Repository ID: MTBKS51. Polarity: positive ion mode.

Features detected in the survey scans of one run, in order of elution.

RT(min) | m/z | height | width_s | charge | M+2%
15.81 | 499.396 | 1.2e2 | 21 | - | -
15.81 | 393.312 | 5.2e1 | 10 | - | -
15.81 | 396.217 | 4.0e1 | 2 | - | -
15.81 | 500.510 | 3.9e1 | 5 | - | -
15.81 | 322.287 | 3.1e1 | 12 | - | -
15.82 | 563.511 | 1.5e2 | 27 | - | -
15.82 | 512.507 | 1.4e2 | 29 | - | -
15.82 | 580.572 | 1.4e2 | 6 | - | -
15.82 | 443.338 | 1.0e2 | 16 | - | -
15.82 | 626.537 | 9.0e1 | 9 | - | -
15.82 | 567.562 | 8.1e1 | 12 | - | -
15.82 | 422.359 | 8.1e1 | 13 | - | -
15.82 | 689.521 | 5.0e1 | 5 | - | -
15.82 | 428.404 | 4.3e1 | 3 | - | -
15.82 | 494.803 | 4.1e1 | 6 | - | -
15.82 | 430.318 | 3.4e1 | 5 | - | -
15.83 | 546.484 | 1.5e2 | 30 | - | -
15.83 | 588.536 | 1.4e2 | 21 | - | -
15.83 | 481.433 | 1.3e2 | 16 | - | -
15.83 | 433.344 | 1.3e2 | 35 | - | -
15.83 | 511.489 | 1.1e2 | 19 | - | -
15.83 | 567.552 | 1.1e2 | 25 | - | -
15.83 | 409.346 | 9.7e1 | 16 | - | -
15.83 | 660.636 | 7.8e1 | 10 | - | -
15.83 | 617.574 | 6.4e1 | 3 | - | -
15.83 | 624.526 | 5.9e1 | 6 | - | -
15.83 | 375.268 | 5.9e1 | 9 | - | -
15.83 | 291.250 | 5.5e1 | 14 | - | -
15.83 | 282.275 | 3.5e1 | 7 | - | -
15.84 | 451.383 | 1.2e2 | 8 | - | -
15.84 | 530.452 | 1.1e2 | 15 | - | -
15.84 | 391.291 | 8.6e1 | 8 | - | -
15.84 | 627.524 | 8.3e1 | 11 | - | -
15.84 | 533.378 | 7.1e1 | 6 | - | -
15.84 | 146.981 | 6.2e1 | 39 | - | -
15.84 | 696.609 | 5.3e1 | 3 | - | -
15.84 | 273.167 | 4.9e1 | 3 | - | -
15.84 | 652.536 | 4.4e1 | 5 | - | -
15.85 | 532.465 | 1.3e2 | 5 | - | -
15.85 | 467.417 | 1.3e2 | 10 | - | -
15.85 | 487.385 | 1.2e2 | 3 | - | -
15.85 | 453.404 | 1.2e2 | 19 | - | -
15.85 | 473.365 | 1.2e2 | 5 | - | -
15.85 | 512.411 | 1.1e2 | 4 | - | -
15.85 | 525.504 | 1.0e2 | 17 | - | -
15.85 | 363.272 | 8.8e1 | 17 | - | -
15.85 | 583.480 | 8.5e1 | 6 | - | -
15.85 | 407.330 | 8.1e1 | 14 | - | -
15.85 | 568.467 | 7.6e1 | 5 | - | -
15.85 | 456.443 | 7.1e1 | 4 | - | -
15.85 | 431.328 | 6.8e1 | 15 | - | -
15.85 | 623.612 | 6.8e1 | 6 | - | -
15.85 | 313.232 | 5.9e1 | 7 | - | -
15.85 | 291.248 | 5.2e1 | 4 | - | -
15.85 | 707.483 | 4.4e1 | 5 | - | -
15.85 | 417.311 | 4.0e1 | 3 | - | -
15.85 | 702.684 | 3.9e1 | 3 | - | -
15.85 | 583.597 | 3.9e1 | 6 | - | -
15.85 | 355.293 | 3.8e1 | 5 | - | -
15.85 | 420.350 | 3.5e1 | 6 | - | -
15.86 | 479.416 | 1.4e2 | 5 | - | -
15.86 | 561.500 | 1.3e2 | 8 | - | -
15.86 | 452.396 | 1.1e2 | 8 | - | -
15.86 | 629.521 | 1.1e2 | 6 | - | -
15.86 | 471.362 | 1.0e2 | 5 | - | -
15.86 | 464.398 | 9.6e1 | 15 | - | -
15.86 | 488.396 | 8.6e1 | 13 | - | -
15.86 | 422.352 | 8.3e1 | 4 | - | -
15.86 | 474.379 | 7.0e1 | 3 | - | -
15.86 | 460.362 | 5.9e1 | 3 | - | -
15.86 | 223.986 | 5.7e1 | 17 | - | -
15.86 | 690.678 | 4.7e1 | 12 | - | -
15.86 | 728.594 | 4.7e1 | 4 | - | -
15.86 | 403.299 | 3.6e1 | 8 | - | -
15.86 | 521.468 | 1.5e2 | 9 | - | -
15.86 | 573.475 | 1.4e2 | 4 | - | -
15.86 | 455.386 | 1.4e2 | 4 | - | -
15.86 | 461.376 | 1.3e2 | 12 | - | -
15.86 | 610.609 | 1.3e2 | 27 | - | -
15.86 | 406.924 | 1.1e2 | 10 | - | -
15.86 | 354.287 | 5.8e1 | 5 | - | -
15.86 | 661.634 | 5.1e1 | 4 | - | -
15.86 | 354.192 | 4.7e1 | 8 | - | -
15.87 | 433.344 | 1.4e2 | 25 | 1 | -
15.87 | 509.463 | 1.3e2 | 4 | - | -
15.87 | 702.535 | 1.2e2 | 10 | - | -
15.87 | 558.481 | 1.2e2 | 6 | - | -
15.87 | 585.490 | 9.6e1 | 9 | - | -
15.87 | 613.519 | 8.2e1 | 5 | - | -
15.87 | 448.372 | 8.0e1 | 15 | - | -
15.87 | 186.979 | 6.3e1 | 3 | - | -
15.87 | 426.387 | 6.3e1 | 7 | - | -
15.87 | 686.184 | 4.4e1 | 8 | - | -
15.87 | 584.603 | 4.3e1 | 12 | - | -
15.87 | 378.295 | 4.2e1 | 4 | - | -
15.87 | 625.644 | 3.8e1 | 9 | - | -
15.88 | 508.468 | 1.5e2 | 53 | - | -
15.88 | 537.500 | 1.4e2 | 19 | - | -
15.88 | 491.423 | 1.4e2 | 9 | - | -
15.88 | 406.929 | 1.3e2 | 7 | - | -
15.88 | 466.410 | 1.2e2 | 5 | - | -
15.88 | 597.491 | 1.0e2 | 21 | - | -
15.88 | 581.574 | 9.6e1 | 13 | - | -
15.88 | 671.570 | 8.8e1 | 3 | - | -
15.88 | 243.881 | 7.5e1 | 4 | - | -
15.88 | 415.296 | 6.6e1 | 8 | - | -
15.88 | 630.465 | 4.9e1 | 6 | - | -
15.88 | 684.204 | 3.7e1 | 7 | - | -
15.89 | 533.467 | 1.2e2 | 6 | - | -
15.89 | 498.389 | 1.2e2 | 8 | - | -
15.89 | 515.414 | 1.1e2 | 6 | - | -
15.89 | 616.569 | 1.1e2 | 20 | - | -
15.89 | 143.960 | 9.3e1 | 21 | - | -
15.89 | 540.433 | 8.0e1 | 13 | - | -
15.89 | 353.284 | 8.0e1 | 26 | - | -
15.89 | 653.537 | 5.7e1 | 6 | - | -
15.89 | 667.563 | 5.7e1 | 5 | - | -
15.89 | 341.274 | 5.5e1 | 6 | - | -
15.89 | 486.493 | 4.6e1 | 5 | - | -
15.89 | 456.344 | 3.6e1 | 11 | - | -
15.89 | 245.876 | 3.2e1 | 6 | - | -
15.89 | 249.183 | 3.2e1 | 5 | - | -
15.90 | 584.492 | 1.2e2 | 3 | - | -
15.90 | 495.450 | 1.2e2 | 23 | - | -
15.90 | 545.467 | 1.2e2 | 24 | - | -
15.90 | 498.493 | 1.0e2 | 17 | - | -
15.90 | 598.503 | 1.0e2 | 13 | - | -
15.90 | 674.647 | 7.3e1 | 17 | - | -
15.90 | 394.335 | 6.5e1 | 10 | - | -
15.90 | 747.570 | 5.5e1 | 11 | - | -
15.90 | 717.557 | 5.2e1 | 8 | - | -
15.90 | 611.631 | 4.8e1 | 7 | - | -
15.90 | 387.262 | 4.4e1 | 3 | - | -
15.90 | 402.287 | 3.6e1 | 5 | - | -
15.91 | 540.539 | 1.5e2 | 14 | - | -
15.91 | 560.506 | 1.4e2 | 10 | - | -
15.91 | 557.456 | 1.3e2 | 12 | - | -
15.91 | 480.424 | 1.3e2 | 6 | - | -
15.91 | 575.509 | 1.1e2 | 5 | - | -
15.91 | 471.356 | 9.5e1 | 5 | - | -
15.91 | 678.662 | 8.2e1 | 11 | - | -
15.91 | 619.589 | 7.4e1 | 5 | - | -
15.91 | 484.478 | 7.3e1 | 10 | - | -
15.91 | 393.307 | 4.9e1 | 3 | - | -
15.91 | 704.694 | 4.8e1 | 7 | - | -
15.91 | 500.505 | 4.2e1 | 5 | - | -
15.91 | 494.809 | 3.7e1 | 7 | - | -
15.91 | 588.531 | 1.5e2 | 9 | - | -
15.91 | 461.370 | 1.4e2 | 14 | - | -
15.91 | 565.530 | 1.4e2 | 11 | - | -
15.91 | 498.398 | 1.2e2 | 8 | - | -
15.91 | 544.469 | 1.1e2 | 22 | - | -
15.91 | 409.350 | 9.1e1 | 6 | - | -
15.91 | 617.567 | 6.9e1 | 5 | - | -
15.91 | 669.554 | 6.1e1 | 6 | - | -
15.91 | 375.272 | 5.6e1 | 3 | - | -
15.91 | 610.181 | 4.7e1 | 5 | - | -
15.91 | 661.646 | 4.3e1 | 4 | - | -
15.91 | 714.668 | 4.3e1 | 6 | - | -
15.91 | 666.574 | 4.3e1 | 5 | - | -
15.92 | 615.505 | 1.5e2 | 7 | - | -
15.92 | 608.593 | 1.5e2 | 13 | - | -
15.92 | 480.431 | 1.4e2 | 20 | - | -
15.92 | 492.436 | 1.2e2 | 39 | - | -
15.92 | 397.335 | 8.2e1 | 26 | - | -
15.92 | 436.365 | 8.2e1 | 4 | - | -
15.92 | 685.569 | 6.9e1 | 5 | - | -
15.92 | 703.537 | 6.3e1 | 7 | - | -
15.92 | 351.267 | 6.0e1 | 16 | - | -
15.92 | 341.278 | 5.9e1 | 15 | - | -
15.92 | 537.409 | 4.7e1 | 4 | - | -
15.92 | 453.777 | 3.2e1 | 4 | - | -
15.93 | 620.594 | 1.4e2 | 10 | - | -
15.93 | 559.478 | 1.1e2 | 5 | - | -
15.93 | 638.637 | 1.0e2 | 13 | - | -
15.93 | 630.592 | 8.7e1 | 5 | - | -
15.93 | 593.576 | 8.2e1 | 5 | - | -
15.93 | 568.459 | 7.8e1 | 5 | - | -
15.93 | 652.658 | 7.1e1 | 14 | - | -
15.93 | 686.644 | 6.4e1 | 10 | - | -
15.93 | 625.507 | 6.2e1 | 5 | - | -
15.93 | 744.574 | 5.1e1 | 5 | - | -
15.93 | 542.545 | 4.0e1 | 4 | - | -
15.94 | 602.553 | 1.2e2 | 3 | - | -
15.94 | 569.458 | 8.8e1 | 7 | - | -
15.94 | 422.361 | 8.4e1 | 6 | - | -
15.94 | 641.535 | 8.4e1 | 4 | - | -
15.94 | 660.624 | 8.3e1 | 5 | - | -
15.94 | 380.320 | 7.8e1 | 13 | - | -
15.94 | 688.654 | 6.6e1 | 7 | - | -
15.94 | 527.532 | 5.7e1 | 18 | - | -
15.94 | 405.312 | 4.4e1 | 4 | - | -
15.95 | 547.476 | 1.5e2 | 4 | - | -
15.95 | 513.412 | 1.3e2 | 26 | - | -
15.95 | 506.456 | 1.2e2 | 17 | - | -
15.95 | 636.625 | 1.2e2 | 10 | - | -
15.95 | 466.417 | 1.1e2 | 4 | - | -
15.95 | 646.616 | 1.0e2 | 29 | 1 | -
15.95 | 569.467 | 8.4e1 | 4 | - | -
15.95 | 686.540 | 7.1e1 | 6 | - | -
15.95 | 470.455 | 7.0e1 | 6 | - | -
15.95 | 790.592 | 6.5e1 | 5 | - | -
15.95 | 393.315 | 5.5e1 | 6 | - | -
15.95 | 528.547 | 4.5e1 | 14 | - | -
15.95 | 651.660 | 4.5e1 | 5 | - | -
15.95 | 637.507 | 4.4e1 | 5 | - | -
15.95 | 406.341 | 3.6e1 | 5 | - | -
15.96 | 491.414 | 1.5e2 | 6 | - | -
15.96 | 363.271 | 1.0e2 | 3 | - | -
15.96 | 478.425 | 1.0e2 | 6 | - | -
15.96 | 419.328 | 9.1e1 | 8 | - | -
15.96 | 497.476 | 8.1e1 | 6 | - | -
15.96 | 500.400 | 6.9e1 | 4 | - | -
15.96 | 434.355 | 6.1e1 | 11 | - | -
15.96 | 387.270 | 4.1e1 | 4 | - | -
15.96 | 545.461 | 1.4e2 | 3 | - | -
15.96 | 618.579 | 1.4e2 | 27 | - | -
15.96 | 526.526 | 1.2e2 | 7 | - | -
15.96 | 512.511 | 1.2e2 | 14 | - | -
15.96 | 450.384 | 9.8e1 | 13 | - | -
15.96 | 624.633 | 8.9e1 | 11 | - | -
15.96 | 502.407 | 8.7e1 | 9 | - | -
15.96 | 698.607 | 7.1e1 | 6 | - | -
15.96 | 186.979 | 6.7e1 | 15 | - | -
15.96 | 702.679 | 4.8e1 | 6 | - | -
15.97 | 494.456 | 1.2e2 | 4 | - | -
15.97 | 540.543 | 1.2e2 | 4 | 1 | -
15.97 | 335.274 | 1.2e2 | 28 | - | -
15.97 | 599.504 | 1.1e2 | 14 | - | -
15.97 | 411.354 | 1.1e2 | 12 | - | -
15.97 | 462.381 | 7.1e1 | 5 | - | -
15.97 | 655.541 | 6.8e1 | 4 | - | -
15.97 | 441.408 | 6.3e1 | 5 | - | -
15.97 | 583.589 | 5.6e1 | 7 | - | -
15.97 | 704.683 | 5.0e1 | 3 | - | -
15.97 | 339.267 | 4.4e1 | 12 | - | -
15.98 | 441.368 | 1.4e2 | 8 | - | -
15.98 | 485.384 | 1.4e2 | 7 | - | -
15.98 | 542.429 | 1.3e2 | 15 | - | -
15.98 | 483.454 | 8.3e1 | 6 | - | -
15.98 | 486.391 | 7.7e1 | 6 | - | -
15.98 | 663.637 | 5.5e1 | 3 | - | -
15.98 | 651.540 | 5.3e1 | 4 | - | -
15.99 | 658.507 | 1.4e2 | 5 | - | -
15.99 | 425.370 | 1.1e2 | 20 | - | -
15.99 | 490.419 | 9.9e1 | 31 | - | -
15.99 | 366.310 | 9.7e1 | 17 | - | -
15.99 | 478.419 | 9.1e1 | 4 | - | -
15.99 | 609.483 | 6.5e1 | 5 | - | -
15.99 | 690.684 | 5.6e1 | 5 | - | -
15.99 | 458.360 | 5.2e1 | 6 | - | -
15.99 | 403.305 | 3.9e1 | 4 | - | -
16.00 | 642.540 | 1.2e2 | 6 | - | -
16.00 | 518.450 | 1.2e2 | 12 | - | -
16.00 | 553.534 | 1.0e2 | 5 | - | -
16.00 | 670.579 | 8.9e1 | 3 | - | -
16.00 | 684.585 | 8.7e1 | 5 | - | -
16.00 | 457.342 | 7.6e1 | 6 | - | -
16.00 | 524.412 | 7.0e1 | 6 | - | -
16.00 | 651.650 | 5.3e1 | 3 | - | -
16.00 | 666.683 | 4.7e1 | 9 | - | -
16.00 | 336.295 | 4.5e1 | 8 | - | -
16.00 | 359.236 | 3.3e1 | 7 | - | -
16.01 | 587.497 | 1.4e2 | 7 | - | -
16.01 | 632.587 | 1.3e2 | 4 | - | -
16.01 | 379.300 | 1.1e2 | 39 | - | -
16.01 | 613.497 | 9.5e1 | 5 | - | -
16.01 | 446.339 | 6.9e1 | 5 | - | -
16.01 | 354.288 | 6.5e1 | 5 | - | -
16.01 | 539.403 | 6.1e1 | 6 | - | -
16.01 | 338.335 | 5.7e1 | 13 | - | -
16.01 | 444.336 | 4.1e1 | 4 | - | -
16.01 | 834.603 | 3.5e1 | 9 | - | -
16.01 | 358.263 | 3.1e1 | 7 | - | -
16.02 | 453.395 | 1.4e2 | 6 | - | -
16.02 | 493.436 | 1.4e2 | 28 | - | -
16.02 | 494.451 | 1.3e2 | 3 | - | -
16.02 | 512.512 | 9.9e1 | 16 | - | -
16.02 | 554.437 | 8.3e1 | 4 | - | -
16.02 | 367.302 | 6.9e1 | 5 | - | -
16.02 | 182.961 | 6.5e1 | 13 | - | -
16.02 | 291.248 | 6.0e1 | 9 | - | -
16.02 | 395.334 | 5.6e1 | 10 | - | -
16.02 | 405.320 | 5.4e1 | 15 | - | -
16.02 | 383.317 | 4.7e1 | 6 | - | -
16.02 | 195.121 | 3.9e1 | 11 | - | -
16.02 | 675.654 | 3.8e1 | 3 | - | -
16.02 | 709.592 | 3.5e1 | 5 | - | -
16.02 | 788.601 | 3.3e1 | 7 | - | -
16.02 | 481.427 | 1.3e2 | 8 | - | -
16.02 | 473.373 | 1.2e2 | 3 | - | -
16.02 | 525.500 | 1.2e2 | 14 | - | -
16.02 | 598.512 | 1.2e2 | 5 | - | -
16.02 | 589.536 | 9.9e1 | 6 | - | -
16.02 | 644.589 | 9.3e1 | 4 | - | -
16.02 | 422.353 | 7.6e1 | 4 | - | -
16.02 | 415.306 | 7.4e1 | 9 | - | -
16.02 | 429.314 | 7.3e1 | 5 | - | -
16.02 | 141.985 | 5.7e1 | 5 | - | -
16.02 | 645.616 | 3.9e1 | 4 | - | -
16.02 | 417.316 | 3.8e1 | 6 | - | -
16.03 | 542.431 | 1.5e2 | 5 | - | -
16.03 | 520.471 | 1.4e2 | 4 | - | -
16.03 | 530.435 | 1.2e2 | 4 | - | -
16.03 | 478.412 | 1.1e2 | 5 | - | -
16.03 | 625.537 | 1.0e2 | 5 | - | -
16.03 | 641.530 | 8.2e1 | 7 | - | -
16.03 | 313.235 | 5.5e1 | 7 | - | -
16.03 | 217.101 | 5.4e1 | 6 | - | -
16.04 | 574.517 | 1.4e2 | 7 | - | -
16.04 | 568.569 | 1.4e2 | 12 | - | -
16.04 | 616.465 | 9.1e1 | 7 | - | -
16.04 | 391.292 | 8.4e1 | 7 | - | -
16.04 | 470.448 | 8.2e1 | 5 | - | -
16.04 | 460.362 | 8.0e1 | 10 | - | -
16.04 | 678.678 | 7.6e1 | 17 | - | -
16.04 | 596.491 | 7.5e1 | 4 | - | -
16.04 | 540.431 | 7.4e1 | 5 | - | -
16.04 | 635.610 | 7.2e1 | 4 | - | -
16.04 | 273.162 | 6.7e1 | 4 | - | -
16.04 | 456.440 | 5.6e1 | 4 | - | -
16.04 | 716.705 | 3.1e1 | 3 | - | -
16.05 | 515.420 | 1.3e2 | 17 | - | -
16.05 | 467.417 | 1.3e2 | 4 | - | -
16.05 | 541.440 | 1.0e2 | 8 | - | -
16.05 | 497.472 | 8.1e1 | 6 | - | -
16.05 | 704.539 | 6.3e1 | 4 | - | -
16.05 | 393.308 | 6.2e1 | 10 | - | -
16.05 | 682.452 | 5.6e1 | 5 | - | -
16.05 | 402.287 | 4.5e1 | 6 | - | -
16.05 | 215.125 | 3.6e1 | 14 | - | -
16.05 | 499.502 | 3.3e1 | 5 | - | -
16.06 | 439.389 | 1.0e2 | 6 | - | -
16.06 | 409.346 | 9.4e1 | 9 | - | -
16.06 | 630.584 | 8.1e1 | 8 | - | -
16.06 | 623.518 | 6.1e1 | 5 | - | -
16.06 | 623.619 | 5.7e1 | 6 | - | -
16.06 | 672.639 | 5.2e1 | 3 | - | -
16.07 | 559.467 | 1.4e2 | 9 | - | -
16.07 | 499.393 | 1.3e2 | 27 | - | -
16.07 | 512.405 | 1.3e2 | 13 | - | -
16.07 | 543.446 | 1.2e2 | 14 | - | -
16.07 | 579.551 | 1.1e2 | 5 | - | -
16.07 | 509.474 | 1.1e2 | 4 | - | -
16.07 | 595.578 | 8.9e1 | 6 | - | -
16.07 | 569.468 | 8.7e1 | 4 | - | -
16.07 | 488.393 | 7.7e1 | 7 | - | -
16.07 | 649.629 | 7.0e1 | 11 | - | -
16.07 | 676.666 | 6.4e1 | 4 | - | -
16.07 | 355.288 | 6.3e1 | 11 | - | -
16.07 | 579.466 | 5.7e1 | 5 | - | -
16.07 | 658.632 | 5.3e1 | 5 | - | -
16.07 | 312.318 | 4.5e1 | 5 | - | -
16.07 | 293.280 | 3.6e1 | 5 | - | -
16.07 | 416.308 | 3.3e1 | 5 | - | -
16.07 | 577.531 | 1.3e2 | 6 | - | -
16.07 | 636.627 | 1.2e2 | 4 | - | -
16.07 | 379.303 | 1.2e2 | 4 | - | -
16.07 | 650.652 | 9.4e1 | 5 | - | -
16.07 | 397.339 | 7.0e1 | 2 | - | -
16.07 | 474.378 | 6.5e1 | 4 | - | -
16.07 | 537.409 | 6.3e1 | 6 | - | -
16.07 | 731.576 | 4.3e1 | 6 | - | -
16.07 | 420.346 | 4.3e1 | 3 | - | -
16.07 | 704.693 | 4.2e1 | 5 | - | -
16.07 | 741.605 | 4.2e1 | 4 | - | -
16.07 | 413.374 | 4.1e1 | 5 | - | -
16.08 | 681.435 | 1.1e2 | 7 | - | -
16.08 | 619.556 | 9.9e1 | 4 | - | -
16.08 | 363.271 | 9.8e1 | 9 | - | -
16.08 | 746.566 | 8.8e1 | 19 | - | -
16.08 | 624.636 | 8.3e1 | 9 | - | -
16.08 | 698.596 | 7.9e1 | 6 | - | -
16.08 | 446.348 | 7.7e1 | 5 | - | -
16.08 | 497.380 | 7.4e1 | 3 | - | -
16.08 | 469.344 | 7.0e1 | 9 | - | -
16.08 | 674.496 | 5.8e1 | 5 | - | -
16.08 | 484.485 | 5.3e1 | 4 | - | -
16.08 | 542.565 | 4.6e1 | 6 | - | -
16.08 | 760.576 | 4.5e1 | 6 | - | -
16.08 | 514.528 | 4.2e1 | 4 | - | -
16.09 | 617.511 | 1.4e2 | 3 | - | -
16.09 | 557.449 | 1.2e2 | 4 | - | -
16.09 | 478.419 | 1.2e2 | 9 | - | -
16.09 | 425.362 | 1.1e2 | 6 | - | -
16.09 | 582.584 | 1.1e2 | 32 | - | -
16.09 | 518.458 | 1.1e2 | 4 | - | -
16.09 | 533.469 | 1.1e2 | 6 | - | -
16.09 | 526.526 | 1.0e2 | 31 | - | -
16.09 | 476.403 | 9.8e1 | 27 | - | -
16.09 | 641.544 | 9.2e1 | 3 | - | -
16.09 | 627.517 | 8.7e1 | 4 | - | -
16.09 | 746.556 | 8.5e1 | 8 | - | -
16.09 | 684.583 | 8.5e1 | 4 | - | -
16.09 | 624.544 | 5.9e1 | 4 | - | -
16.09 | 351.269 | 5.7e1 | 4 | - | -
16.09 | 556.571 | 5.5e1 | 8 | - | -
16.09 | 660.483 | 5.4e1 | 3 | - | -
16.09 | 748.570 | 5.2e1 | 6 | - | -
16.09 | 402.295 | 4.9e1 | 6 | - | -
